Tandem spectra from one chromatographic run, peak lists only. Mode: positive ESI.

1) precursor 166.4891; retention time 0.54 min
mz = np.array([61.0113, 62.0191, 62.9905, 78.0138, 79.0216, 132.9607, 143.9901, 144.9877, 148.9556, 150.9510])
intensity = np.array([0.213, 0.185, 0.499, 1.000, 0.522, 0.154, 0.186, 0.166, 0.208, 0.219])

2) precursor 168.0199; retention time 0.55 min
mz = np.array([61.0113, 62.9905, 78.0138, 79.0215, 108.0164, 134.9559, 138.0180, 144.9876, 150.9509, 152.9665])
intensity = np.array([0.188, 0.568, 1.000, 0.366, 0.185, 0.306, 0.186, 0.279, 0.433, 0.264])

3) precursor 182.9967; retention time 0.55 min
mz = np.array([62.0191, 79.0216, 98.9843, 113.9880, 115.9810, 122.9936, 143.9900, 145.9828, 148.9553, 166.9661])
intensity = np.array([0.359, 0.958, 0.260, 0.288, 0.413, 0.950, 1.000, 0.418, 0.256, 0.521])

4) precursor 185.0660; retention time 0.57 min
mz = np.array([62.0191, 65.0061, 78.0138, 79.0216, 107.0524, 123.9912, 124.9911, 145.9862, 153.9590, 154.9931])
intensity = np.array([0.319, 0.604, 0.930, 1.000, 0.910, 0.333, 0.742, 0.629, 0.467, 0.655])

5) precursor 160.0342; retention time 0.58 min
mz = np.array([65.9941, 79.0216, 80.0209, 80.0250, 81.0174, 82.0206])
intensity = np.array([0.042, 0.732, 0.213, 0.642, 1.000, 0.667])

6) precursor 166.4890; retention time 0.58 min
mz = np.array([61.0113, 62.0191, 62.9905, 78.0138, 79.0216, 124.9899, 143.9899, 148.9556, 150.9512, 150.9709])
intensity = np.array([0.172, 0.187, 0.513, 1.000, 0.603, 0.167, 0.226, 0.273, 0.165, 0.184])

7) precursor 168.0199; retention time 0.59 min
mz = np.array([61.0113, 62.9905, 78.0138, 79.0215, 108.0164, 134.9559, 138.0179, 144.9877, 150.9509, 152.9665])
intensity = np.array([0.211, 0.556, 1.000, 0.375, 0.187, 0.322, 0.178, 0.254, 0.420, 0.255])

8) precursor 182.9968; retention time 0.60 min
mz = np.array([62.0191, 79.0216, 102.9988, 113.9882, 115.9808, 122.9936, 143.9900, 145.9830, 148.9556, 166.9660])
intensity = np.array([0.434, 1.000, 0.192, 0.343, 0.332, 0.951, 0.850, 0.422, 0.332, 0.589])

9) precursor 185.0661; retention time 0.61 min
mz = np.array([62.0191, 65.0061, 78.0138, 79.0216, 107.0525, 124.9911, 145.9863, 153.9591, 154.9930, 168.9615])
intensity = np.array([0.181, 0.246, 0.449, 0.522, 1.000, 0.376, 0.285, 0.221, 0.336, 0.158])

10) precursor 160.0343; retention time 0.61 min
mz = np.array([65.9941, 79.0216, 80.0209, 80.0250, 81.0174, 82.0207])
intensity = np.array([0.044, 0.740, 0.220, 0.643, 1.000, 0.643])

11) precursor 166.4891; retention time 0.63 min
mz = np.array([61.0113, 62.0191, 62.9905, 78.0138, 79.0216, 123.9913, 124.9900, 144.9878, 148.9555, 150.9509])
intensity = np.array([0.206, 0.248, 0.556, 1.000, 0.610, 0.208, 0.221, 0.199, 0.247, 0.183])

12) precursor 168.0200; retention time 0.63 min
mz = np.array([61.0113, 62.9905, 78.0138, 79.0215, 108.0164, 134.9559, 138.0180, 144.9876, 150.9509, 152.9664])
intensity = np.array([0.198, 0.587, 1.000, 0.368, 0.192, 0.301, 0.171, 0.268, 0.424, 0.263])

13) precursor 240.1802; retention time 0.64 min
mz = np.array([62.0191, 84.9600, 102.9703, 162.9733, 180.9839, 195.1226, 198.9945])
intensity = np.array([0.048, 0.829, 0.130, 0.210, 1.000, 0.041, 0.159])

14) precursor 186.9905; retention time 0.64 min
mz = np.array([61.0113, 62.9906, 78.0138, 79.0216, 107.0524, 125.9896, 126.9873, 147.9837, 155.9912, 156.9890])
intensity = np.array([0.232, 0.331, 1.000, 0.677, 0.189, 0.223, 0.267, 0.218, 0.199, 0.500])

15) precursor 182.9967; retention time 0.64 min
mz = np.array([62.0191, 79.0216, 98.9845, 113.9880, 115.9811, 122.9936, 143.9901, 145.9829, 148.9555, 166.9661])
intensity = np.array([0.391, 0.994, 0.157, 0.338, 0.458, 0.845, 1.000, 0.350, 0.295, 0.516])

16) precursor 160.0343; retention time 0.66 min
mz = np.array([79.0216, 80.0209, 80.0250, 81.0174, 82.0207])
intensity = np.array([0.778, 0.218, 0.650, 1.000, 0.673])

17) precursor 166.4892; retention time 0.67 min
mz = np.array([61.0113, 62.0191, 62.9905, 78.0138, 79.0216, 123.9912, 143.9901, 148.9556, 150.9511, 150.9712])
intensity = np.array([0.224, 0.189, 0.537, 1.000, 0.638, 0.193, 0.192, 0.231, 0.183, 0.170])

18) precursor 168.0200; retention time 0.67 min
mz = np.array([61.0113, 62.9905, 78.0138, 79.0216, 123.9913, 134.9559, 138.0180, 144.9877, 150.9509, 152.9665])
intensity = np.array([0.205, 0.584, 1.000, 0.352, 0.212, 0.280, 0.190, 0.268, 0.432, 0.268])

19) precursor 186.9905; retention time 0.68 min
mz = np.array([62.0191, 62.9905, 78.0138, 79.0217, 80.0096, 125.9897, 126.9877, 155.9543, 156.9893, 157.9518])
intensity = np.array([0.143, 0.288, 1.000, 0.410, 0.167, 0.142, 0.265, 0.199, 0.499, 0.163])

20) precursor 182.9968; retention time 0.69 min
mz = np.array([62.0191, 79.0216, 102.9993, 113.9882, 115.9811, 122.9937, 143.9899, 145.9830, 148.9555, 166.9660])
intensity = np.array([0.350, 0.785, 0.131, 0.236, 0.451, 0.694, 1.000, 0.374, 0.193, 0.462])

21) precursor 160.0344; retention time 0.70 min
mz = np.array([65.9941, 79.0216, 80.0209, 80.0250, 81.0174, 82.0207])
intensity = np.array([0.042, 0.775, 0.232, 0.664, 1.000, 0.697])

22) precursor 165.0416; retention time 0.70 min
mz = np.array([56.9655, 62.0191, 79.0216, 114.9860, 123.9913, 134.9196, 135.0400, 144.9877, 150.9509, 152.9301])
intensity = np.array([0.081, 0.295, 1.000, 0.236, 0.583, 0.086, 0.115, 0.294, 0.197, 0.055])

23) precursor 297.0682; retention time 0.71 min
mz = np.array([61.0112, 189.0439, 191.0583, 192.9615, 193.9699, 209.0697, 219.0537, 236.9839, 237.0648, 237.9593])
intensity = np.array([0.210, 0.241, 0.347, 0.340, 0.184, 0.268, 1.000, 0.304, 0.350, 0.234])

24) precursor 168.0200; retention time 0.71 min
mz = np.array([61.0113, 62.9905, 78.0138, 79.0216, 108.0164, 134.9559, 138.0180, 144.9876, 150.9509, 152.9665])
intensity = np.array([0.186, 0.595, 1.000, 0.367, 0.214, 0.282, 0.190, 0.263, 0.426, 0.263])

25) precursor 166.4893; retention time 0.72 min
mz = np.array([61.0113, 62.0191, 62.9905, 78.0138, 79.0216, 123.9912, 124.9901, 143.9900, 148.9556, 150.9707])
intensity = np.array([0.179, 0.275, 0.541, 1.000, 0.795, 0.198, 0.218, 0.229, 0.302, 0.177])

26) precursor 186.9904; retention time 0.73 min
mz = np.array([61.0112, 62.0191, 62.9905, 78.0138, 79.0216, 125.9898, 126.9874, 155.9548, 156.9892, 157.9524])
intensity = np.array([0.161, 0.147, 0.237, 1.000, 0.505, 0.292, 0.272, 0.185, 0.473, 0.142])

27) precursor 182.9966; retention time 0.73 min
mz = np.array([62.0191, 79.0216, 98.9844, 113.9885, 115.9812, 122.9936, 143.9901, 145.9828, 148.9559, 166.9662])
intensity = np.array([0.404, 0.889, 0.155, 0.411, 0.588, 0.849, 1.000, 0.436, 0.255, 0.507])

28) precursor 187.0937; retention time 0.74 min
mz = np.array([61.0112, 62.0191, 62.9906, 78.0138, 79.0215, 80.0096, 125.9892, 126.9877, 156.9890, 187.0939])
intensity = np.array([0.141, 0.087, 0.185, 0.462, 0.330, 0.088, 0.138, 0.130, 0.149, 1.000])

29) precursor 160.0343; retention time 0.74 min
mz = np.array([79.0216, 80.0209, 80.0250, 81.0174, 82.0206])
intensity = np.array([0.727, 0.208, 0.621, 1.000, 0.647])

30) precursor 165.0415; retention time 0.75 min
mz = np.array([59.0498, 62.0191, 79.0216, 114.9860, 123.9913, 134.9195, 135.0401, 144.9877, 150.9508, 152.9300])
intensity = np.array([0.073, 0.374, 1.000, 0.333, 0.780, 0.115, 0.079, 0.359, 0.253, 0.071])

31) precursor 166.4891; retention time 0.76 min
mz = np.array([61.0113, 62.0191, 62.9905, 78.0138, 79.0216, 123.9915, 124.9897, 143.9900, 148.9557, 150.9509])
intensity = np.array([0.209, 0.229, 0.495, 1.000, 0.603, 0.221, 0.232, 0.188, 0.192, 0.168])

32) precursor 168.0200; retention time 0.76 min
mz = np.array([61.0113, 62.9905, 78.0138, 79.0216, 108.0164, 134.9559, 138.0180, 144.9877, 150.9509, 152.9665])
intensity = np.array([0.186, 0.521, 1.000, 0.355, 0.216, 0.289, 0.179, 0.264, 0.396, 0.256])

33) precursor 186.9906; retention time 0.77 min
mz = np.array([61.0113, 62.0191, 62.9905, 78.0138, 79.0216, 125.9894, 126.9876, 147.9841, 155.9546, 156.9895])
intensity = np.array([0.162, 0.175, 0.255, 1.000, 0.540, 0.267, 0.360, 0.199, 0.290, 0.398])

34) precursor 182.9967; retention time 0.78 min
mz = np.array([62.0193, 79.0219, 113.9888, 115.9814, 122.9937, 136.9782, 143.9902, 145.9832, 148.9558, 166.9663])
intensity = np.array([0.298, 1.000, 0.355, 0.394, 0.674, 0.168, 0.973, 0.300, 0.274, 0.572])

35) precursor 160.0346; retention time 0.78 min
mz = np.array([65.9941, 79.0217, 80.0210, 80.0251, 81.0174, 82.0207])
intensity = np.array([0.041, 0.740, 0.220, 0.651, 1.000, 0.657])

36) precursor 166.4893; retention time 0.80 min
mz = np.array([61.0114, 62.0192, 62.9906, 78.0139, 79.0217, 123.9913, 124.9900, 148.9560, 150.9513, 150.9712])
intensity = np.array([0.182, 0.226, 0.544, 1.000, 0.636, 0.199, 0.210, 0.223, 0.208, 0.154])

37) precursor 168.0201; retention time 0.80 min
mz = np.array([61.0114, 62.9906, 78.0139, 79.0217, 108.0165, 134.9561, 138.0182, 144.9879, 150.9511, 152.9667])
intensity = np.array([0.195, 0.580, 1.000, 0.373, 0.235, 0.278, 0.218, 0.249, 0.407, 0.244])

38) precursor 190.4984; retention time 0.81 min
mz = np.array([61.0113, 62.0191, 79.0217, 113.0598, 179.9540])
intensity = np.array([0.154, 0.127, 1.000, 0.053, 0.300])

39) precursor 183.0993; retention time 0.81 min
mz = np.array([62.0192, 79.0217, 114.9861, 122.9937, 123.9914, 143.9902, 144.9878, 150.9511, 168.9615, 183.0991])
intensity = np.array([0.446, 0.949, 0.383, 0.182, 0.945, 0.200, 1.000, 0.298, 0.578, 0.333])

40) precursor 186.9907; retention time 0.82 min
mz = np.array([62.0191, 62.9905, 78.0138, 79.0216, 125.9893, 126.9875, 155.9546, 155.9910, 156.9896, 157.9516])
intensity = np.array([0.156, 0.378, 1.000, 0.609, 0.271, 0.363, 0.240, 0.190, 0.526, 0.212])

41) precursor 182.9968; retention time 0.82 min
mz = np.array([62.0191, 79.0217, 98.9844, 113.9884, 115.9811, 122.9935, 143.9901, 145.9828, 148.9558, 166.9660])
intensity = np.array([0.331, 1.000, 0.134, 0.284, 0.392, 0.829, 0.852, 0.439, 0.254, 0.575])

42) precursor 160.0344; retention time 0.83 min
mz = np.array([79.0216, 80.0209, 80.0250, 81.0174, 82.0207])
intensity = np.array([0.733, 0.210, 0.671, 1.000, 0.650])

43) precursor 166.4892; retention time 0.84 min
mz = np.array([61.0113, 62.0191, 62.9905, 78.0138, 79.0216, 123.9913, 124.9901, 143.9901, 148.9556, 150.9510])
intensity = np.array([0.202, 0.236, 0.544, 1.000, 0.648, 0.227, 0.249, 0.169, 0.255, 0.182])

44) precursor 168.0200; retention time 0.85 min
mz = np.array([61.0113, 62.9905, 78.0138, 79.0216, 108.0164, 134.9559, 138.0180, 144.9877, 150.9509, 152.9665])
intensity = np.array([0.193, 0.571, 1.000, 0.362, 0.261, 0.249, 0.224, 0.254, 0.399, 0.255])

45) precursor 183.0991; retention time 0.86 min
mz = np.array([62.0191, 79.0216, 114.9860, 122.9936, 123.9913, 143.9900, 144.9877, 150.9508, 153.9929, 168.9613])
intensity = np.array([0.385, 1.000, 0.301, 0.218, 0.978, 0.201, 0.957, 0.260, 0.170, 0.505])

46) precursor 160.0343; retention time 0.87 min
mz = np.array([79.0217, 80.0210, 80.0251, 81.0175, 82.0208])
intensity = np.array([0.769, 0.219, 0.655, 1.000, 0.682])

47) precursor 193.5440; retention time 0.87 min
mz = np.array([79.0217, 114.0914, 115.0947, 116.0052, 134.0422])
intensity = np.array([0.060, 1.000, 0.655, 0.117, 0.048])

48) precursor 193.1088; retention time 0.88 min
mz = np.array([79.0217, 114.0914, 115.0947, 116.0052])
intensity = np.array([0.082, 0.465, 1.000, 0.087])

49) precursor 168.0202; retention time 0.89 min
mz = np.array([61.0115, 62.9907, 78.0140, 79.0218, 108.0167, 134.9563, 138.0184, 144.9881, 150.9514, 152.9670])
intensity = np.array([0.195, 0.586, 1.000, 0.374, 0.260, 0.257, 0.228, 0.260, 0.420, 0.274])

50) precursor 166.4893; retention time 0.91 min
mz = np.array([61.0113, 62.0191, 62.9905, 78.0138, 79.0216, 123.9911, 124.9904, 145.9858, 148.9556, 150.9509])
intensity = np.array([0.224, 0.288, 0.568, 1.000, 0.722, 0.274, 0.335, 0.194, 0.234, 0.184])

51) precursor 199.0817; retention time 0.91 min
mz = np.array([57.0705, 65.0061, 79.0217, 121.0679])
intensity = np.array([0.291, 0.144, 0.044, 1.000])

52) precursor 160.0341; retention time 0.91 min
mz = np.array([79.0217, 80.0210, 80.0251, 81.0174, 82.0207])
intensity = np.array([0.750, 0.209, 0.652, 1.000, 0.675])

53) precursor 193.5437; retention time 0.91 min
mz = np.array([79.0217, 114.0913, 115.0947, 116.0053, 116.0969, 126.0285, 134.0416, 135.0436])
intensity = np.array([0.091, 1.000, 0.737, 0.078, 0.062, 0.040, 0.049, 0.085])

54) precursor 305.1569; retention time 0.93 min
mz = np.array([61.0115, 62.0192, 64.0149, 165.0069, 167.0040, 191.8029, 224.9450, 226.9125, 227.0069, 305.1568])
intensity = np.array([0.072, 0.118, 0.080, 0.085, 0.107, 0.072, 0.111, 0.078, 0.140, 1.000])

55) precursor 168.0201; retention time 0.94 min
mz = np.array([61.0113, 62.9906, 78.0139, 79.0216, 108.0165, 134.9560, 138.0181, 144.9878, 150.9510, 152.9666])
intensity = np.array([0.195, 0.596, 1.000, 0.381, 0.292, 0.277, 0.229, 0.274, 0.407, 0.267])

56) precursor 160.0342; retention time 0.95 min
mz = np.array([79.0216, 80.0209, 80.0250, 81.0174, 82.0207])
intensity = np.array([0.753, 0.223, 0.643, 1.000, 0.661])

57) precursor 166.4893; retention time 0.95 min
mz = np.array([61.0113, 62.0191, 62.9905, 78.0138, 79.0216, 123.9914, 124.9901, 144.9876, 148.9556, 150.9512])
intensity = np.array([0.169, 0.274, 0.462, 1.000, 0.680, 0.210, 0.316, 0.151, 0.188, 0.207])

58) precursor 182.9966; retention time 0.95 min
mz = np.array([62.0190, 79.0216, 113.9883, 115.9809, 122.9935, 143.9899, 145.9828, 148.9555, 152.9955, 166.9659])
intensity = np.array([0.269, 0.938, 0.263, 0.411, 0.644, 1.000, 0.307, 0.246, 0.164, 0.454])

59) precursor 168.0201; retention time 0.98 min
mz = np.array([61.0112, 62.9905, 78.0137, 79.0215, 108.0163, 134.9558, 138.0179, 144.9875, 150.9508, 152.9664])
intensity = np.array([0.197, 0.535, 1.000, 0.362, 0.277, 0.250, 0.211, 0.260, 0.390, 0.259])

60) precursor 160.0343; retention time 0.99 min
mz = np.array([79.0217, 80.0209, 80.0250, 81.0174, 82.0207])
intensity = np.array([0.759, 0.213, 0.684, 1.000, 0.683])

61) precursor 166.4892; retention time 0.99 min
mz = np.array([61.0113, 62.0191, 62.9906, 78.0138, 79.0217, 123.9913, 124.9904, 145.9857, 148.9556, 153.9591])
intensity = np.array([0.196, 0.366, 0.546, 1.000, 0.909, 0.302, 0.410, 0.238, 0.264, 0.196])

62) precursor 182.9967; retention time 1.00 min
mz = np.array([62.0191, 79.0217, 113.9636, 113.9883, 115.9811, 122.9937, 143.9902, 145.9828, 148.9558, 166.9663])
intensity = np.array([0.193, 1.000, 0.217, 0.248, 0.428, 0.694, 0.988, 0.392, 0.201, 0.500])

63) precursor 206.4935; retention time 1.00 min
mz = np.array([62.9906, 78.0138, 79.0217, 128.1069, 134.9561, 144.9877, 150.9515, 152.9667, 178.9457, 196.9562])
intensity = np.array([0.294, 1.000, 0.520, 0.141, 0.146, 0.553, 0.201, 0.124, 0.316, 0.496])

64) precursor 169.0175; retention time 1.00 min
mz = np.array([62.9905, 78.0139, 79.0216, 80.0097, 108.0166, 109.0148, 131.0075, 139.0163, 145.9856, 150.9510])
intensity = np.array([0.626, 1.000, 0.476, 0.470, 0.326, 0.559, 0.311, 0.642, 0.355, 0.401])

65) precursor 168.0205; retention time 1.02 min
mz = np.array([61.0114, 62.9907, 78.0140, 79.0217, 108.0166, 134.9562, 138.0182, 144.9880, 150.9512, 152.9668])
intensity = np.array([0.202, 0.576, 1.000, 0.364, 0.288, 0.262, 0.268, 0.268, 0.405, 0.261])

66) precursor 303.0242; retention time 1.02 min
mz = np.array([61.0114, 62.0192, 63.0186, 63.0225, 165.0068, 179.9537, 223.9438, 224.9460, 225.0095, 242.9561])
intensity = np.array([0.136, 0.804, 0.136, 0.211, 0.376, 0.131, 0.396, 1.000, 0.235, 0.242])

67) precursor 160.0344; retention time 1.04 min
mz = np.array([65.9943, 79.0219, 80.0212, 80.0252, 81.0176, 82.0209])
intensity = np.array([0.044, 0.741, 0.225, 0.654, 1.000, 0.654])

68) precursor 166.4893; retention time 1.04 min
mz = np.array([61.0115, 62.0193, 62.9908, 78.0141, 79.0219, 123.9917, 124.9907, 145.9859, 148.9562, 150.9516])
intensity = np.array([0.209, 0.398, 0.505, 1.000, 0.899, 0.302, 0.546, 0.283, 0.264, 0.237])

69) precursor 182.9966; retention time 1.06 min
mz = np.array([62.0191, 79.0216, 113.9636, 113.9884, 115.9810, 122.9936, 131.9741, 143.9902, 145.9825, 166.9661])
intensity = np.array([0.398, 1.000, 0.318, 0.405, 0.500, 0.838, 0.278, 0.981, 0.501, 0.625])

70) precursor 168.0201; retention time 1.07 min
mz = np.array([61.0115, 62.9907, 78.0140, 79.0218, 108.0167, 134.9563, 138.0184, 144.9881, 150.9514, 152.9669])
intensity = np.array([0.182, 0.536, 1.000, 0.350, 0.290, 0.206, 0.329, 0.298, 0.388, 0.244])

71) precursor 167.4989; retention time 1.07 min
mz = np.array([61.0114, 62.9907, 78.0140, 79.0218, 108.0167, 134.9563, 138.0184, 144.9880, 150.9513, 152.9669])
intensity = np.array([0.196, 0.533, 1.000, 0.360, 0.179, 0.246, 0.178, 0.356, 0.398, 0.238])

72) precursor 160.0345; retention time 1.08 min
mz = np.array([65.9942, 79.0218, 80.0210, 80.0251, 81.0175, 82.0208])
intensity = np.array([0.044, 0.736, 0.215, 0.659, 1.000, 0.653])

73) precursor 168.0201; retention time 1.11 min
mz = np.array([61.0114, 62.9906, 78.0139, 79.0216, 108.0165, 134.9561, 138.0181, 144.9878, 150.9510, 152.9666])
intensity = np.array([0.220, 0.629, 1.000, 0.402, 0.357, 0.258, 0.290, 0.298, 0.434, 0.285])

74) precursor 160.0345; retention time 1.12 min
mz = np.array([79.0216, 80.0209, 80.0250, 81.0174, 82.0206])
intensity = np.array([0.743, 0.207, 0.645, 1.000, 0.685])

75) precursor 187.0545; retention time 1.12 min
mz = np.array([61.0112, 62.0192, 62.9904, 78.0138, 79.0216, 120.0164, 126.9875, 134.0321, 143.0374, 156.9898])
intensity = np.array([0.051, 0.052, 0.093, 0.171, 1.000, 0.073, 0.079, 0.135, 0.064, 0.057])

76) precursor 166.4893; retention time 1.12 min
mz = np.array([61.0113, 62.0191, 62.9905, 78.0138, 79.0216, 123.9912, 124.9902, 145.9856, 150.9509, 153.9590])
intensity = np.array([0.181, 0.351, 0.432, 1.000, 0.960, 0.371, 0.546, 0.264, 0.218, 0.203])

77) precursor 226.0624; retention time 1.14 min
mz = np.array([64.0147, 79.0215, 120.0163, 134.0318, 143.0369, 150.9508, 164.0338, 168.9608, 189.0434, 207.0531])
intensity = np.array([0.174, 1.000, 0.146, 0.445, 0.214, 0.175, 0.171, 0.189, 0.345, 0.168])

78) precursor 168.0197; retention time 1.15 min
mz = np.array([61.0113, 62.9906, 78.0138, 79.0216, 108.0165, 134.9560, 138.0181, 144.9877, 150.9510, 152.9665])
intensity = np.array([0.209, 0.547, 1.000, 0.363, 0.322, 0.247, 0.269, 0.231, 0.383, 0.251])

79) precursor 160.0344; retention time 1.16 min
mz = np.array([79.0218, 80.0211, 80.0252, 81.0175, 82.0208, 116.0052, 118.0016])
intensity = np.array([0.717, 0.215, 0.625, 1.000, 0.652, 0.049, 0.047])

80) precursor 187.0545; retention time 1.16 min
mz = np.array([55.9353, 62.9907, 78.0141, 79.0218, 120.0169, 123.9462, 126.9880, 134.0319, 154.9934, 156.9897])
intensity = np.array([0.102, 0.119, 0.451, 1.000, 0.085, 0.101, 0.129, 0.130, 0.111, 0.103])

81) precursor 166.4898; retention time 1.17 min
mz = np.array([61.0114, 62.0192, 62.9906, 78.0139, 79.0217, 123.9916, 124.9906, 145.9859, 150.9514, 153.9595])
intensity = np.array([0.181, 0.353, 0.434, 1.000, 0.832, 0.271, 0.516, 0.236, 0.213, 0.208])

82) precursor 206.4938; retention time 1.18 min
mz = np.array([61.0114, 62.9905, 78.0139, 79.0217, 128.1069, 144.9879, 150.9514, 155.9909, 178.9453, 196.9563])
intensity = np.array([0.187, 0.454, 1.000, 0.795, 0.302, 0.561, 0.185, 0.174, 0.277, 0.544])

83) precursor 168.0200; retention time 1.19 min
mz = np.array([61.0114, 62.9907, 78.0140, 79.0218, 108.0167, 134.9562, 138.0183, 144.9881, 150.9513, 152.9669])
intensity = np.array([0.200, 0.605, 1.000, 0.433, 0.379, 0.265, 0.324, 0.295, 0.425, 0.281])

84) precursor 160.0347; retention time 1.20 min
mz = np.array([79.0216, 80.0209, 80.0250, 81.0173, 82.0206, 116.0050, 118.0012])
intensity = np.array([0.731, 0.223, 0.635, 1.000, 0.661, 0.067, 0.049])

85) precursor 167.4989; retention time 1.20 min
mz = np.array([62.9905, 78.0138, 79.0215, 108.0164, 123.9912, 134.9559, 138.0179, 144.9877, 150.9508, 152.9665])
intensity = np.array([0.562, 1.000, 0.378, 0.207, 0.186, 0.254, 0.180, 0.363, 0.417, 0.251])

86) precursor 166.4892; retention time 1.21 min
mz = np.array([61.0114, 62.0192, 62.9907, 78.0139, 79.0217, 123.9916, 124.9905, 145.9858, 150.9515, 153.9593])
intensity = np.array([0.155, 0.363, 0.394, 1.000, 0.748, 0.251, 0.438, 0.183, 0.188, 0.195])

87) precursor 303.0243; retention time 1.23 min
mz = np.array([61.0113, 62.0192, 63.0225, 71.9298, 165.0063, 183.0168, 223.9435, 224.9457, 225.0093, 242.9561])
intensity = np.array([0.141, 0.960, 0.327, 0.147, 0.365, 0.098, 0.358, 1.000, 0.242, 0.204])

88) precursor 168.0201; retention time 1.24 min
mz = np.array([61.0113, 62.9906, 78.0138, 79.0216, 108.0165, 134.9560, 138.0181, 144.9878, 150.9510, 152.9666])
intensity = np.array([0.214, 0.607, 1.000, 0.429, 0.363, 0.280, 0.282, 0.261, 0.402, 0.285])

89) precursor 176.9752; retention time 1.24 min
mz = np.array([86.0039, 106.9999, 107.9975, 116.0051, 117.0028, 125.0104, 126.0082, 137.9991, 146.0068, 147.0045])
intensity = np.array([0.076, 0.160, 0.083, 1.000, 0.673, 0.167, 0.114, 0.052, 0.089, 0.174])

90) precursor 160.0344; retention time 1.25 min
mz = np.array([65.9941, 79.0216, 80.0209, 80.0250, 81.0174, 82.0207, 116.0051, 118.0014])
intensity = np.array([0.048, 0.741, 0.221, 0.646, 1.000, 0.662, 0.098, 0.043])

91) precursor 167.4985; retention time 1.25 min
mz = np.array([61.0113, 62.9905, 78.0138, 79.0216, 108.0164, 134.9559, 138.0180, 144.9876, 150.9509, 152.9665])
intensity = np.array([0.189, 0.575, 1.000, 0.352, 0.219, 0.254, 0.207, 0.367, 0.393, 0.246])

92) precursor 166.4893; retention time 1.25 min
mz = np.array([61.0113, 62.0191, 62.9905, 78.0138, 79.0216, 123.9913, 124.9908, 145.9856, 148.9555, 153.9589])
intensity = np.array([0.211, 0.419, 0.491, 1.000, 0.874, 0.331, 0.515, 0.269, 0.195, 0.247])

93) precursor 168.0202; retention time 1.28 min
mz = np.array([61.0113, 62.9906, 78.0139, 79.0217, 108.0166, 134.9561, 138.0182, 144.9879, 150.9511, 152.9667])
intensity = np.array([0.185, 0.534, 1.000, 0.373, 0.299, 0.236, 0.301, 0.249, 0.399, 0.246])

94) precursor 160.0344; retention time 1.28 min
mz = np.array([65.9941, 79.0216, 80.0209, 80.0250, 81.0174, 82.0207, 116.0051, 118.0013])
intensity = np.array([0.041, 0.737, 0.215, 0.664, 1.000, 0.610, 0.080, 0.058])

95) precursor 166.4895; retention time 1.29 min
mz = np.array([62.0191, 62.9905, 78.0138, 79.0216, 123.9912, 124.9904, 145.9858, 150.9511, 153.9592, 154.9929])
intensity = np.array([0.356, 0.458, 1.000, 0.909, 0.331, 0.521, 0.295, 0.203, 0.251, 0.204])

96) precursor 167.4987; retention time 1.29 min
mz = np.array([61.0113, 62.9906, 78.0138, 79.0216, 108.0165, 134.9559, 138.0181, 144.9877, 150.9509, 152.9666])
intensity = np.array([0.185, 0.521, 1.000, 0.380, 0.189, 0.233, 0.182, 0.344, 0.410, 0.238])

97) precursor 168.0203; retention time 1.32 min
mz = np.array([61.0113, 62.9906, 78.0139, 79.0216, 108.0165, 134.9560, 138.0181, 144.9878, 150.9510, 152.9666])
intensity = np.array([0.217, 0.572, 1.000, 0.401, 0.321, 0.243, 0.324, 0.257, 0.396, 0.260])

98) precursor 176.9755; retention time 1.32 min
mz = np.array([86.0040, 107.0000, 107.9977, 116.0051, 117.0029, 125.0105, 126.0082, 137.9993, 146.0069, 147.0047])
intensity = np.array([0.058, 0.126, 0.087, 1.000, 0.640, 0.152, 0.116, 0.061, 0.087, 0.165])

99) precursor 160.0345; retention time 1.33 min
mz = np.array([79.0217, 80.0209, 80.0250, 81.0174, 82.0207, 116.0051, 118.0015])
intensity = np.array([0.762, 0.238, 0.670, 1.000, 0.680, 0.126, 0.081])

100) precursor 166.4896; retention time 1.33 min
mz = np.array([61.0113, 62.0192, 62.9906, 78.0138, 79.0217, 123.9913, 124.9909, 145.9859, 150.9510, 153.9593])
intensity = np.array([0.213, 0.386, 0.537, 1.000, 0.981, 0.446, 0.554, 0.246, 0.208, 0.264])

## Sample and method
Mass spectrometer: LTQ Orbitrap
Material: pure plant-derived natural compound
Method: pos ionization mode, LTQ Orbitrap
Run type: standard
Data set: MSMS-Chooser-[PF017796-01]
Tags: Natural Products, Plant isolated compounds, Pure Compounds
MassIVE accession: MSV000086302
